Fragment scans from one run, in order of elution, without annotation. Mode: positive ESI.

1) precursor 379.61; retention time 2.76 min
	71.16 <69>
	105.14 <58>
	204.28 <41>
	232.31 <805>
	233.31 <116>
	250.33 <1000>
	251.34 <162>

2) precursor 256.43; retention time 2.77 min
	89.15 <1000>
	133.22 <652>
	151.25 <53>
	173.54 <54>
	175.27 <42>
	177.29 <63>
	195.32 <47>
	209.27 <71>
	239.39 <749>
	256.52 <251>

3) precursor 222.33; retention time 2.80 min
	58.12 <496>
	91.14 <256>
	112.08 <477>
	113.08 <125>
	118.16 <121>
	119.17 <454>
	130.11 <301>
	135.18 <384>
	140.10 <168>
	158.13 <327>
	163.20 <200>
	173.54 <133>
	178.30 <280>
	222.33 <1000>

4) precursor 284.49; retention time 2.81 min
	62.52 <51>
	67.69 <52>
	83.17 <62>
	83.18 <52>
	89.15 <215>
	105.20 <52>
	115.32 <53>
	132.39 <52>
	133.22 <163>
	173.54 <91>
	173.55 <181>
	239.39 <560>
	284.55 <62>
	284.58 <1000>

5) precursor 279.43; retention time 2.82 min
	57.13 <34>
	95.18 <14>
	149.17 <346>
	150.18 <17>
	166.25 <22>
	167.26 <36>
	173.54 <15>
	201.25 <116>
	219.27 <355>
	220.28 <41>
	279.37 <1000>
	279.49 <47>
	279.51 <20>

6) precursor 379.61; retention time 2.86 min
	63.84 <41>
	71.16 <75>
	75.97 <43>
	89.15 <49>
	105.14 <61>
	173.54 <153>
	232.31 <396>
	233.31 <854>
	250.33 <564>
	251.34 <1000>
	252.34 <93>
	271.96 <44>
	363.67 <41>

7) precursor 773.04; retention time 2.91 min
	163.67 <98>
	167.22 <296>
	173.54 <376>
	173.55 <1000>
	225.27 <330>
	231.44 <105>
	239.33 <898>
	240.33 <147>
	281.99 <127>
	295.39 <242>
	299.36 <363>
	327.16 <115>
	369.49 <201>
	454.53 <122>

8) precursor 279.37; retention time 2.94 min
	57.13 <26>
	149.17 <219>
	166.25 <16>
	167.26 <20>
	219.27 <394>
	279.37 <1000>
	279.49 <37>
	279.51 <18>

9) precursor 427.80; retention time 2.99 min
	71.16 <657>
	83.13 <65>
	85.19 <604>
	99.22 <59>
	101.16 <578>
	111.15 <673>
	129.18 <1000>
	147.21 <605>
	173.55 <81>
	269.48 <461>
	270.48 <56>
	287.51 <55>
	319.89 <45>
	376.21 <51>

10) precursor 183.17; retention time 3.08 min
	52.11 <57>
	61.51 <56>
	63.59 <55>
	79.13 <58>
	85.04 <1000>
	103.07 <240>
	107.90 <52>
	117.09 <296>
	118.10 <424>
	121.08 <197>
	121.10 <85>
	126.11 <78>
	144.14 <104>
	173.54 <186>

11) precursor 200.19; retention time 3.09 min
	55.99 <411>
	73.01 <58>
	91.04 <65>
	97.06 <60>
	108.06 <58>
	115.09 <1000>
	126.09 <66>
	129.08 <62>
	136.08 <254>
	138.12 <90>
	154.11 <194>
	159.12 <218>
	173.54 <59>
	177.15 <135>

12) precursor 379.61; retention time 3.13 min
	71.16 <55>
	105.14 <57>
	204.28 <41>
	232.31 <792>
	233.31 <118>
	250.33 <1000>
	251.34 <175>

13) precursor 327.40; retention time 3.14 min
	95.11 <90>
	95.14 <44>
	99.08 <423>
	152.21 <51>
	153.22 <135>
	171.25 <45>
	173.54 <40>
	175.17 <66>
	233.27 <235>
	251.30 <107>
	263.14 <56>
	327.40 <1000>
	327.58 <32>
	327.60 <53>

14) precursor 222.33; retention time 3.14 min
	58.12 <477>
	91.14 <320>
	112.08 <542>
	113.08 <123>
	119.17 <401>
	130.11 <245>
	135.18 <302>
	140.10 <174>
	158.13 <337>
	163.20 <249>
	173.54 <177>
	178.30 <341>
	222.33 <1000>
	222.40 <113>

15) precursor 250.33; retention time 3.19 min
	99.08 <46>
	105.14 <253>
	168.13 <71>
	173.54 <68>
	177.25 <96>
	186.11 <104>
	203.27 <102>
	204.14 <68>
	204.28 <393>
	209.15 <95>
	222.31 <68>
	227.18 <59>
	232.31 <1000>
	250.33 <331>

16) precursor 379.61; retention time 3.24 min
	71.16 <54>
	105.14 <54>
	204.28 <44>
	232.31 <849>
	233.31 <130>
	250.33 <1000>
	251.34 <172>

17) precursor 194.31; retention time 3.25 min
	58.12 <207>
	71.01 <141>
	71.03 <96>
	89.04 <92>
	107.16 <200>
	110.07 <59>
	112.08 <334>
	112.10 <74>
	130.11 <175>
	135.18 <1000>
	149.21 <203>
	153.15 <46>
	173.54 <152>
	194.31 <999>

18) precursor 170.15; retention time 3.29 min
	55.99 <258>
	93.15 <41>
	97.06 <58>
	115.09 <1000>
	129.08 <406>
	138.12 <73>
	147.11 <270>
	147.13 <62>
	170.23 <52>
	170.26 <198>

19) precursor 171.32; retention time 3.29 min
	55.11 <265>
	57.13 <68>
	72.00 <45>
	72.12 <816>
	73.10 <45>
	83.17 <218>
	89.16 <713>
	93.16 <44>
	108.06 <109>
	126.09 <75>
	131.10 <190>
	149.12 <119>
	171.23 <37>
	171.32 <1000>

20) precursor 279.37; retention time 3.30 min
	149.17 <242>
	219.27 <445>
	279.37 <1000>
	279.49 <38>

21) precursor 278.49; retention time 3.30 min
	57.13 <50>
	116.08 <67>
	149.17 <466>
	151.21 <339>
	166.25 <855>
	170.10 <154>
	173.54 <66>
	196.11 <74>
	201.25 <300>
	214.13 <351>
	219.27 <1000>
	232.16 <54>
	237.17 <64>
	278.49 <937>

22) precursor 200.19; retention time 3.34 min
	55.99 <431>
	73.01 <78>
	91.04 <70>
	97.06 <55>
	108.06 <65>
	115.09 <1000>
	126.09 <58>
	129.08 <57>
	136.08 <214>
	138.12 <79>
	154.11 <180>
	159.12 <167>
	177.15 <103>

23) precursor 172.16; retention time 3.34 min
	67.12 <45>
	72.00 <193>
	72.12 <45>
	73.01 <63>
	90.03 <216>
	91.04 <42>
	108.06 <591>
	109.21 <45>
	126.09 <261>
	131.10 <1000>
	149.12 <530>
	172.28 <59>
	172.32 <72>
	172.34 <56>

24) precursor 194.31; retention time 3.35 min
	58.12 <245>
	71.01 <136>
	71.03 <44>
	89.04 <98>
	107.16 <120>
	109.07 <52>
	110.07 <56>
	112.08 <329>
	112.10 <62>
	130.11 <168>
	135.18 <991>
	149.21 <187>
	173.54 <137>
	194.31 <1000>

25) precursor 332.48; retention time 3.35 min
	81.35 <45>
	95.00 <45>
	99.08 <53>
	103.49 <44>
	105.14 <110>
	149.21 <1000>
	150.21 <75>
	173.54 <143>
	185.30 <53>
	268.41 <48>
	269.14 <46>
	292.62 <43>
	309.20 <49>
	332.54 <123>

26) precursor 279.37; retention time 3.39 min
	57.13 <25>
	149.17 <220>
	166.25 <19>
	201.25 <26>
	219.27 <443>
	279.37 <1000>
	279.49 <34>

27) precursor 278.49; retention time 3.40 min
	57.13 <55>
	149.17 <566>
	151.21 <382>
	166.25 <898>
	170.10 <166>
	173.54 <47>
	201.25 <327>
	214.13 <289>
	215.14 <44>
	219.27 <1000>
	232.16 <46>
	278.49 <932>

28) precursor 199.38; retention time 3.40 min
	55.99 <501>
	74.17 <363>
	91.04 <72>
	100.17 <122>
	108.06 <57>
	115.09 <1000>
	126.09 <70>
	136.08 <232>
	138.12 <101>
	154.11 <166>
	159.12 <245>
	173.54 <66>
	177.15 <132>
	199.38 <142>

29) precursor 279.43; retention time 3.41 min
	57.13 <41>
	149.17 <418>
	166.25 <36>
	167.26 <34>
	172.09 <19>
	173.55 <18>
	201.25 <106>
	219.27 <421>
	220.28 <32>
	279.37 <1000>
	279.49 <53>

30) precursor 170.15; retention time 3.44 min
	55.99 <324>
	93.15 <62>
	97.06 <77>
	115.09 <1000>
	129.08 <367>
	138.12 <101>
	147.11 <309>
	147.13 <53>
	170.15 <46>
	170.26 <196>

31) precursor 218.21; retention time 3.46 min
	55.99 <182>
	97.06 <138>
	105.09 <61>
	115.09 <533>
	129.08 <42>
	133.11 <117>
	136.08 <86>
	177.15 <1000>
	195.18 <121>

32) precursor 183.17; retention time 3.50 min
	57.00 <130>
	59.99 <43>
	73.01 <237>
	91.04 <116>
	114.08 <1000>
	119.09 <203>
	132.11 <581>
	142.10 <110>
	142.12 <71>
	155.14 <78>
	160.13 <202>
	183.37 <52>

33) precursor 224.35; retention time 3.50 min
	58.12 <103>
	73.01 <98>
	79.13 <118>
	93.16 <426>
	114.08 <1000>
	121.18 <157>
	132.10 <505>
	142.10 <342>
	155.14 <83>
	156.13 <76>
	160.13 <626>
	165.22 <272>
	183.17 <81>
	224.35 <736>

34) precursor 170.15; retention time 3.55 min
	55.99 <288>
	97.06 <45>
	115.09 <1000>
	129.08 <355>
	138.12 <111>
	147.11 <231>
	147.13 <84>
	170.23 <59>
	170.26 <204>

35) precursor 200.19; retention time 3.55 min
	55.99 <493>
	73.01 <87>
	91.04 <83>
	97.06 <271>
	108.06 <108>
	115.09 <1000>
	118.08 <44>
	126.09 <42>
	129.08 <81>
	136.08 <375>
	154.11 <91>
	159.12 <335>

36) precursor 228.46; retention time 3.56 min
	55.99 <244>
	57.13 <95>
	92.05 <102>
	114.08 <109>
	115.09 <276>
	119.09 <187>
	120.09 <408>
	126.14 <146>
	164.10 <244>
	164.13 <208>
	173.54 <113>
	173.55 <112>
	182.13 <231>
	228.46 <1000>

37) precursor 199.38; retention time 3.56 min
	55.99 <501>
	73.01 <94>
	74.17 <452>
	91.04 <92>
	97.06 <260>
	100.17 <106>
	108.06 <91>
	115.09 <1000>
	129.08 <77>
	136.08 <409>
	154.11 <107>
	159.12 <336>
	173.54 <50>
	199.38 <150>

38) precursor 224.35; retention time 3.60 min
	57.00 <84>
	58.12 <87>
	73.01 <108>
	79.13 <125>
	91.14 <85>
	93.16 <471>
	114.08 <1000>
	121.18 <171>
	132.11 <529>
	142.10 <334>
	155.14 <82>
	160.13 <558>
	165.22 <284>
	224.35 <719>

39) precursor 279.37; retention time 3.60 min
	57.13 <32>
	149.17 <214>
	167.25 <17>
	173.54 <20>
	201.25 <119>
	219.27 <341>
	279.37 <1000>
	279.49 <36>
	279.51 <19>

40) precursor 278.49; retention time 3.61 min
	57.13 <59>
	149.17 <351>
	151.21 <304>
	166.25 <720>
	170.10 <133>
	173.54 <127>
	201.25 <56>
	204.14 <41>
	214.13 <261>
	219.27 <1000>
	232.16 <68>
	237.17 <79>
	278.49 <711>

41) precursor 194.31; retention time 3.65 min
	58.12 <251>
	71.01 <115>
	71.03 <101>
	89.04 <61>
	107.16 <130>
	110.07 <60>
	112.08 <393>
	112.10 <99>
	130.11 <66>
	135.18 <1000>
	138.20 <53>
	149.21 <181>
	173.54 <69>
	194.31 <999>

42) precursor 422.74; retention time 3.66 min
	65.86 <49>
	70.77 <50>
	71.16 <172>
	95.19 <49>
	101.87 <46>
	107.40 <47>
	107.95 <49>
	127.24 <111>
	149.17 <1000>
	150.18 <75>
	167.20 <174>
	173.54 <340>
	195.05 <46>
	233.37 <46>

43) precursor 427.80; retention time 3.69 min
	71.16 <642>
	85.19 <692>
	97.22 <46>
	101.16 <625>
	111.15 <544>
	120.55 <47>
	129.18 <1000>
	147.21 <602>
	159.66 <50>
	173.54 <164>
	269.48 <525>
	287.51 <135>
	306.51 <49>
	396.75 <55>

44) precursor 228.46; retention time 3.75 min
	55.99 <287>
	91.04 <138>
	102.07 <95>
	114.08 <173>
	115.09 <312>
	119.08 <161>
	120.09 <502>
	126.14 <195>
	136.08 <115>
	164.10 <588>
	164.13 <111>
	173.54 <131>
	187.14 <152>
	228.46 <1000>

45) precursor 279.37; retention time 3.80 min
	57.13 <38>
	149.17 <278>
	166.25 <21>
	167.26 <27>
	173.54 <24>
	201.25 <130>
	216.13 <21>
	219.27 <385>
	279.37 <1000>
	279.49 <36>

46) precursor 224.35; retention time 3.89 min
	58.12 <120>
	73.01 <118>
	79.13 <160>
	91.14 <95>
	93.16 <523>
	114.08 <1000>
	121.18 <233>
	132.11 <586>
	142.10 <357>
	155.14 <84>
	160.13 <602>
	165.22 <326>
	183.17 <85>
	224.35 <869>

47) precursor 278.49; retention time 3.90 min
	149.17 <331>
	151.21 <318>
	166.25 <668>
	170.10 <146>
	173.55 <101>
	201.25 <46>
	214.13 <227>
	219.27 <1000>
	232.16 <61>
	237.17 <88>
	278.49 <689>

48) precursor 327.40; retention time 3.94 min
	95.11 <102>
	95.14 <48>
	99.08 <462>
	105.15 <33>
	152.21 <54>
	153.22 <89>
	161.26 <39>
	173.54 <75>
	175.17 <93>
	229.33 <47>
	233.27 <167>
	251.30 <87>
	327.40 <1000>
	327.60 <53>

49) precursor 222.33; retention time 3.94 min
	58.12 <514>
	59.13 <110>
	91.14 <279>
	112.08 <461>
	113.08 <105>
	118.16 <132>
	119.17 <485>
	135.18 <376>
	140.10 <262>
	158.13 <153>
	163.20 <250>
	163.24 <120>
	178.30 <379>
	222.33 <1000>

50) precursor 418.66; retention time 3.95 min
	71.16 <575>
	85.19 <284>
	89.17 <60>
	101.16 <69>
	111.15 <141>
	129.18 <213>
	147.21 <162>
	149.17 <1000>
	173.54 <403>
	183.28 <121>
	201.31 <516>
	260.41 <63>
	329.48 <72>
	401.61 <417>

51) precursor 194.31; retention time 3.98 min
	58.12 <219>
	71.01 <67>
	71.03 <82>
	89.04 <56>
	107.16 <99>
	110.07 <45>
	112.08 <188>
	112.10 <74>
	130.11 <102>
	135.18 <960>
	149.21 <162>
	173.54 <52>
	173.55 <51>
	194.31 <1000>

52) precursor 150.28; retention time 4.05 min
	91.14 <1000>
	119.20 <218>
	150.28 <127>

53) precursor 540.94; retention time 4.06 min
	86.79 <48>
	88.84 <48>
	91.14 <86>
	104.55 <57>
	119.20 <140>
	121.73 <50>
	150.28 <1000>
	151.28 <125>
	173.55 <183>
	207.75 <50>
	230.93 <48>
	316.02 <53>
	405.51 <57>
	536.28 <64>

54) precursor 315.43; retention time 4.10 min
	89.15 <53>
	105.14 <194>
	149.21 <1000>
	173.55 <106>
	284.46 <105>

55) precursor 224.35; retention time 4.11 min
	85.04 <354>
	93.16 <379>
	94.17 <374>
	114.08 <711>
	117.09 <372>
	118.10 <1000>
	132.10 <393>
	141.14 <236>
	160.13 <280>
	161.13 <261>
	162.13 <442>
	162.17 <248>
	166.22 <493>
	173.55 <225>

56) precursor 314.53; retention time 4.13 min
	70.21 <41>
	89.15 <601>
	91.14 <41>
	105.14 <134>
	133.22 <328>
	149.21 <1000>
	173.54 <148>
	175.27 <46>
	177.29 <95>
	279.51 <80>
	283.46 <853>
	284.46 <67>
	297.54 <48>
	314.53 <48>

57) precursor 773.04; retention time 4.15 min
	167.22 <325>
	168.49 <121>
	173.54 <675>
	191.96 <126>
	225.27 <451>
	236.47 <122>
	239.33 <1000>
	240.33 <154>
	244.60 <119>
	295.40 <330>
	299.36 <251>
	302.55 <118>
	369.49 <265>
	390.36 <127>

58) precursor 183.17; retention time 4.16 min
	57.00 <134>
	59.99 <62>
	73.01 <188>
	91.04 <104>
	99.14 <92>
	114.08 <1000>
	119.09 <288>
	132.10 <544>
	142.10 <124>
	142.12 <95>
	155.14 <119>
	160.13 <162>
	173.55 <71>
	183.37 <126>

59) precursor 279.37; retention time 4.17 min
	57.13 <25>
	149.17 <157>
	173.55 <22>
	219.27 <392>
	279.37 <1000>
	279.49 <31>

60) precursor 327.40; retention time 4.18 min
	95.11 <89>
	95.14 <42>
	99.08 <480>
	152.21 <63>
	153.22 <114>
	161.26 <61>
	173.54 <49>
	173.55 <46>
	175.17 <84>
	228.32 <50>
	233.27 <178>
	251.30 <104>
	327.40 <1000>
	327.60 <71>

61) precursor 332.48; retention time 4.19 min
	61.66 <43>
	63.23 <44>
	71.51 <42>
	92.86 <43>
	105.14 <73>
	149.21 <1000>
	150.21 <78>
	150.40 <50>
	173.53 <46>
	173.54 <144>
	245.06 <44>
	251.30 <45>
	310.21 <47>
	332.54 <120>

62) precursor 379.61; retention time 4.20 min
	71.16 <45>
	232.31 <740>
	233.31 <107>
	250.33 <1000>
	251.34 <151>

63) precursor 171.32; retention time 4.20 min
	55.11 <199>
	57.13 <39>
	72.00 <30>
	72.12 <656>
	83.17 <175>
	89.16 <505>
	90.03 <42>
	108.06 <89>
	126.09 <51>
	130.29 <27>
	131.10 <143>
	149.12 <71>
	171.32 <1000>

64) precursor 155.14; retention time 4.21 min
	55.11 <146>
	73.01 <838>
	73.15 <630>
	83.17 <66>
	89.48 <52>
	91.04 <769>
	95.14 <55>
	109.07 <168>
	114.08 <1000>
	114.20 <340>
	116.52 <55>
	132.10 <524>
	155.14 <113>
	155.31 <1000>

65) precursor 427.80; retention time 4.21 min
	71.16 <772>
	83.13 <74>
	85.19 <740>
	90.96 <85>
	101.16 <667>
	111.15 <838>
	129.18 <1000>
	130.19 <84>
	147.21 <867>
	150.28 <113>
	173.54 <162>
	213.81 <72>
	269.48 <505>
	287.51 <132>

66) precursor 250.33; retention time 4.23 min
	95.14 <92>
	105.14 <240>
	124.10 <110>
	173.54 <271>
	177.25 <102>
	186.16 <126>
	191.26 <81>
	203.27 <141>
	204.14 <290>
	204.28 <365>
	222.31 <81>
	227.18 <330>
	232.31 <1000>
	250.33 <399>

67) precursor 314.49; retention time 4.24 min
	87.13 <248>
	89.15 <520>
	103.14 <764>
	105.14 <126>
	131.20 <220>
	133.22 <229>
	147.21 <96>
	149.21 <1000>
	173.54 <75>
	175.27 <100>
	177.29 <171>
	251.40 <95>
	279.51 <85>
	297.45 <386>

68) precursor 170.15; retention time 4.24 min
	55.99 <331>
	91.14 <49>
	92.14 <45>
	93.15 <48>
	97.06 <69>
	115.09 <1000>
	129.08 <347>
	138.12 <183>
	147.11 <284>
	147.13 <72>
	170.23 <52>
	170.26 <175>

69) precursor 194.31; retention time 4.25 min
	58.12 <223>
	71.01 <95>
	71.03 <92>
	89.06 <42>
	107.16 <87>
	110.07 <45>
	112.08 <229>
	112.10 <79>
	130.11 <82>
	130.15 <71>
	135.18 <919>
	149.21 <127>
	173.54 <167>
	194.31 <1000>

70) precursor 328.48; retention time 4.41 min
	67.90 <127>
	76.19 <140>
	77.01 <126>
	87.13 <233>
	89.15 <202>
	99.08 <1000>
	159.44 <131>
	173.54 <397>
	177.70 <131>
	205.08 <207>
	213.29 <156>
	238.14 <175>
	267.14 <186>
	287.76 <136>

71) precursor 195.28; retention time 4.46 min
	72.01 <48>
	73.01 <71>
	89.15 <359>
	91.04 <47>
	110.07 <72>
	110.18 <105>
	113.08 <69>
	114.08 <201>
	132.11 <48>
	133.22 <66>
	136.18 <46>
	138.20 <694>
	195.28 <1000>
	195.31 <105>

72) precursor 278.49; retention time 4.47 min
	149.17 <212>
	151.21 <199>
	166.25 <440>
	170.10 <69>
	173.54 <54>
	201.25 <46>
	214.13 <146>
	219.27 <1000>
	232.16 <44>
	278.49 <540>

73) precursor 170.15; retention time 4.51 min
	55.99 <337>
	93.15 <58>
	115.09 <1000>
	129.08 <403>
	138.12 <146>
	147.11 <223>
	147.13 <114>
	170.15 <41>
	170.26 <180>

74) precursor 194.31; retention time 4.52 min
	58.12 <193>
	71.01 <82>
	71.03 <77>
	107.16 <118>
	112.08 <163>
	112.10 <90>
	130.11 <102>
	130.12 <41>
	135.18 <946>
	149.21 <179>
	153.15 <40>
	173.54 <198>
	194.29 <55>
	194.31 <1000>

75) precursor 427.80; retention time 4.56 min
	71.16 <757>
	72.16 <70>
	82.30 <65>
	85.19 <763>
	95.18 <73>
	101.16 <728>
	111.15 <640>
	129.18 <1000>
	147.21 <748>
	173.54 <295>
	196.81 <69>
	232.44 <66>
	269.48 <499>
	287.51 <106>

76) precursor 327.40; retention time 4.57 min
	89.15 <41>
	95.11 <88>
	95.14 <63>
	99.08 <464>
	153.22 <59>
	173.54 <71>
	175.17 <105>
	228.32 <53>
	229.33 <42>
	233.27 <204>
	251.29 <103>
	281.18 <41>
	327.40 <1000>
	327.60 <74>

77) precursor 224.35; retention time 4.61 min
	58.12 <143>
	73.01 <93>
	79.13 <191>
	93.16 <624>
	114.08 <880>
	121.18 <239>
	132.11 <497>
	142.10 <305>
	155.14 <124>
	156.13 <94>
	160.13 <532>
	165.22 <411>
	183.17 <105>
	224.35 <1000>

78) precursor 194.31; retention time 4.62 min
	58.12 <256>
	59.11 <42>
	71.01 <56>
	71.03 <93>
	89.04 <42>
	89.06 <40>
	107.16 <133>
	112.08 <234>
	112.10 <116>
	130.15 <37>
	135.18 <883>
	149.21 <179>
	173.54 <51>
	194.31 <1000>

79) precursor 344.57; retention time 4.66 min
	89.15 <1000>
	133.22 <724>
	177.29 <178>
	239.39 <49>
	283.46 <46>
	327.53 <659>
	328.53 <86>

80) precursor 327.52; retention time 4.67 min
	87.13 <41>
	89.15 <1000>
	95.11 <51>
	99.08 <246>
	133.22 <616>
	153.22 <73>
	175.17 <56>
	177.29 <154>
	233.27 <109>
	251.29 <56>
	327.40 <460>
	327.53 <171>

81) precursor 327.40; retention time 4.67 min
	89.15 <1000>
	99.08 <163>
	133.22 <617>
	153.22 <59>
	175.17 <48>
	177.29 <149>
	233.27 <69>
	327.40 <437>
	327.53 <201>

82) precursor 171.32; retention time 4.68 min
	55.11 <272>
	57.13 <55>
	70.13 <38>
	72.00 <36>
	72.12 <878>
	83.17 <219>
	89.16 <617>
	90.03 <55>
	108.06 <101>
	126.09 <41>
	130.29 <62>
	131.10 <119>
	149.12 <57>
	171.32 <1000>

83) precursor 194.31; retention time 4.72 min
	58.12 <218>
	71.03 <73>
	89.04 <45>
	107.16 <61>
	109.07 <35>
	110.07 <39>
	112.08 <156>
	112.10 <61>
	130.11 <35>
	130.15 <49>
	135.18 <772>
	149.21 <120>
	173.54 <54>
	194.31 <1000>

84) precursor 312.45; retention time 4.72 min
	74.10 <182>
	80.13 <105>
	88.13 <94>
	95.18 <133>
	119.20 <84>
	161.26 <183>
	173.54 <91>
	193.31 <155>
	202.32 <98>
	220.35 <135>
	248.37 <193>
	266.40 <759>
	294.43 <90>
	312.45 <1000>

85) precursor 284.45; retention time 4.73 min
	59.11 <176>
	87.13 <754>
	89.15 <245>
	103.18 <140>
	117.17 <68>
	121.21 <129>
	131.20 <314>
	133.22 <228>
	173.54 <99>
	207.33 <276>
	219.34 <283>
	237.37 <67>
	284.55 <98>
	284.58 <1000>

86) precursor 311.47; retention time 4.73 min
	74.10 <163>
	88.13 <167>
	95.18 <270>
	135.18 <599>
	161.26 <985>
	173.54 <220>
	193.31 <213>
	209.32 <464>
	220.35 <268>
	237.35 <339>
	248.37 <202>
	266.40 <1000>
	270.55 <179>
	311.47 <564>

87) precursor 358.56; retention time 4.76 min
	87.13 <274>
	89.15 <610>
	103.14 <1000>
	131.20 <113>
	133.22 <443>
	147.21 <89>
	173.54 <193>
	175.27 <90>
	177.29 <105>
	235.35 <95>
	327.40 <124>
	341.52 <452>
	342.52 <110>
	358.62 <88>

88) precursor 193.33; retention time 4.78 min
	57.09 <41>
	59.11 <1000>
	87.13 <72>
	89.04 <45>
	108.07 <163>
	112.08 <51>
	129.15 <42>
	135.18 <64>
	173.54 <105>
	175.32 <40>
	193.27 <42>
	193.35 <52>

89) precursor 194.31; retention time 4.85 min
	58.12 <283>
	59.11 <48>
	71.01 <91>
	71.03 <70>
	89.06 <43>
	107.16 <129>
	112.08 <181>
	112.10 <115>
	130.11 <106>
	130.15 <44>
	135.18 <1000>
	149.21 <194>
	173.54 <198>
	194.31 <873>

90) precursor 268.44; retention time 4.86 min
	59.11 <189>
	87.13 <952>
	89.15 <1000>
	103.18 <110>
	131.20 <586>
	133.22 <298>
	163.26 <59>
	165.28 <66>
	173.54 <204>
	175.27 <437>
	177.29 <187>
	239.39 <125>
	251.40 <287>
	268.44 <208>

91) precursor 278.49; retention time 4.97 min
	57.13 <51>
	149.17 <245>
	151.21 <323>
	166.25 <686>
	170.10 <63>
	173.54 <73>
	201.25 <297>
	214.13 <293>
	219.27 <1000>
	237.17 <48>
	278.49 <712>

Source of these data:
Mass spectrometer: Orbitrap ID-X
Study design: Interlaboratory comparison of LC-MS analysis of marine dissolved organic matter and algal extracts. Samples include algal extracts (A), a mixture (M), and dilutions/mixtures thereof, with blanks and QC mixes measured in triplicate in positive mode.
Run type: blank
Method: Orbitrap ID-X, positive mode, MS2
Title: DOM Interlab-LCMS 2021 - lab13
Tags: DOM, Interlab study
MassIVE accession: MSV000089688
